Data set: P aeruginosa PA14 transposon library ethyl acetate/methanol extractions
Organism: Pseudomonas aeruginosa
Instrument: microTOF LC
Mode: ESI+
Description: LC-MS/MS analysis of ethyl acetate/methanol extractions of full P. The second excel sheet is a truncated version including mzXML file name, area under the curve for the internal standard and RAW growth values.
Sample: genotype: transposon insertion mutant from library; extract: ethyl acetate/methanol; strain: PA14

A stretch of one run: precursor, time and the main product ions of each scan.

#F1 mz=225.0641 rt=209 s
dominant (above 50% of base peak):
179.0613
major (20-50%):
180.0678, 207.0543, 208.0569
minor (5-20%):
152.0504, 163.1077, 197.0705, 225.0667
trace (below 5%):
118.9274, 123.0780, 129.0461, 142.0664, 153.0435, 156.0865, 184.0737

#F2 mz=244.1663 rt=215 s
dominant (above 50% of base peak):
159.0692, 244.1674
major (20-50%):
172.0738
minor (5-20%):
97.9890, 143.0475, 146.0592, 147.0604, 158.0582, 160.0733, 162.0547, 168.0775, 174.0548, 175.0615, 176.0752, 184.0745, 185.0804, 186.0927, 199.1070, 225.0871, 242.1477

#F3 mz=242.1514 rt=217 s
dominant (above 50% of base peak):
159.0676, 172.0749
major (20-50%):
89.9404, 184.0766, 185.0805, 187.0629, 188.0668, 201.9594, 242.1520
minor (5-20%):
146.0516, 160.0768, 160.9975, 168.0776, 174.2146, 175.0569, 195.0802, 211.9258, 226.1115

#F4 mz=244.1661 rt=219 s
dominant (above 50% of base peak):
159.0678, 244.1685
major (20-50%):
172.0749
minor (5-20%):
101.9526, 130.0611, 131.0734, 145.0593, 161.0781, 163.0662, 168.0723, 169.0787, 173.0804, 175.0627, 184.0718, 185.0802, 199.9260, 200.0973, 226.1112, 242.1569
trace (below 5%):
158.0627, 174.0545, 198.0788

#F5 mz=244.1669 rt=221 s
dominant (above 50% of base peak):
244.1663
major (20-50%):
159.0665, 172.0721
minor (5-20%):
139.0205, 144.0402, 158.0588, 161.0782, 175.0587, 182.0921, 184.0721, 185.0803, 198.0918, 242.1577
trace (below 5%):
145.0440, 160.0770, 173.0805, 174.0714, 209.0772, 224.1125

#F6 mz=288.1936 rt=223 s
dominant (above 50% of base peak):
270.1832
major (20-50%):
159.0685
minor (5-20%):
130.0684, 162.0504, 172.0757, 184.0716, 186.0584, 271.1893
trace (below 5%):
145.0518, 146.0665, 160.0719, 170.0582, 173.1038, 182.1007, 185.0890, 198.0944, 198.9540, 227.1285, 245.1080, 257.9865, 285.1631, 286.1842

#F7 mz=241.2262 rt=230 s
dominant (above 50% of base peak):
159.0682, 172.0753
major (20-50%):
184.0762
minor (5-20%):
160.0773, 173.0874, 185.0849, 186.0979
trace (below 5%):
116.0324, 123.1200, 128.0483, 158.0572, 169.0790, 177.0359, 184.2057, 187.0977, 196.0786, 198.0920, 228.1096

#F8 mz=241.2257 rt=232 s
dominant (above 50% of base peak):
159.0697
major (20-50%):
172.0724, 184.0742
minor (5-20%):
97.9891, 168.0817, 175.0655, 185.0845, 186.0618, 188.9421, 196.0699

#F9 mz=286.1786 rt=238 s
dominant (above 50% of base peak):
286.1797
major (20-50%):
184.0725, 198.0889
minor (5-20%):
130.0615, 132.0462, 145.0521, 156.0816, 159.0683, 160.0728, 171.0701, 172.0739, 175.0647, 183.0669, 185.0808, 186.0560, 199.0943, 201.0730, 212.1096, 240.1420, 244.1715
trace (below 5%):
131.0666, 158.0624

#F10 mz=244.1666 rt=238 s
dominant (above 50% of base peak):
244.1689
major (20-50%):
159.0654
minor (5-20%):
169.0876, 172.0788, 175.0700, 192.0566, 202.0866
trace (below 5%):
188.0713, 198.9276, 213.0691

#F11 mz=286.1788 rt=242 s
dominant (above 50% of base peak):
286.1782
major (20-50%):
184.0732, 198.0897
minor (5-20%):
158.0571, 159.0689, 160.0746, 162.0576, 172.0760, 173.0776, 174.0548, 175.0604, 183.0676, 185.0798, 186.0822, 188.0732, 196.0697, 199.0973, 200.0774, 226.1231, 270.1906, 284.1737
trace (below 5%):
202.0903

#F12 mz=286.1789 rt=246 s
dominant (above 50% of base peak):
286.1800
major (20-50%):
159.0669, 172.0770, 184.0743, 185.0810, 198.0900
minor (5-20%):
145.0509, 156.0766, 158.0565, 160.0701, 162.0546, 174.0563, 175.0672, 176.0675, 183.0674, 186.0817, 199.0970, 210.0924, 212.1068, 214.1208, 270.1880, 284.1980
